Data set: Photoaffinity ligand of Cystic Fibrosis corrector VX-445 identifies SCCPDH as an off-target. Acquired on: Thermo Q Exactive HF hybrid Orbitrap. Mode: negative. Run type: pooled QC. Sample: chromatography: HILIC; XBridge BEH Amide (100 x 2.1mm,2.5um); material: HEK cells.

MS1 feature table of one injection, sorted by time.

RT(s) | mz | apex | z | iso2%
422 | 242.054 | 6.4e4 | - | -
422 | 134.865 | 5.1e4 | - | -
422 | 368.161 | 2.7e4 | - | -
422 | 132.867 | 1.5e5 | - | -
422 | 128.034 | 2.6e4 | - | -
423 | 92.996 | 9.7e4 | - | -
423 | 134.864 | 8.3e4 | - | -
423 | 185.006 | 4.6e4 | - | -
423 | 191.019 | 4.3e4 | - | -
423 | 176.997 | 3.6e4 | - | -
423 | 526.176 | 3.3e4 | - | -
423 | 187.941 | 1.5e5 | - | -
423 | 232.931 | 7.1e4 | 1 | -
423 | 115.003 | 5.0e4 | - | -
423 | 291.007 | 4.2e4 | - | -
423 | 229.937 | 3.2e4 | - | -
423 | 405.016 | 3.0e4 | - | -
423 | 381.019 | 2.7e4 | - | -
423 | 287.052 | 1.6e5 | 1 | -
423 | 202.997 | 8.8e4 | - | -
423 | 138.984 | 6.9e4 | - | -
423 | 217.012 | 3.9e4 | - | -
423 | 299.016 | 2.8e4 | - | -
423 | 611.223 | 2.8e4 | - | -
423 | 276.991 | 2.4e4 | - | -
423 | 264.037 | 8.7e4 | - | -
423 | 485.117 | 4.9e4 | - | -
423 | 399.010 | 2.6e4 | - | -
424 | 349.084 | 2.3e5 | 1 | 5
424 | 360.071 | 6.0e4 | - | -
424 | 235.003 | 5.9e4 | - | -
424 | 220.987 | 5.1e4 | - | -
424 | 267.010 | 4.4e4 | - | -
424 | 597.110 | 4.2e4 | - | -
424 | 232.935 | 2.9e4 | - | -
424 | 173.980 | 2.5e4 | - | -
424 | 317.006 | 4.6e4 | - | -
424 | 249.019 | 3.0e4 | - | -
424 | 390.870 | 2.6e4 | - | -
424 | 305.079 | 2.6e4 | - | -
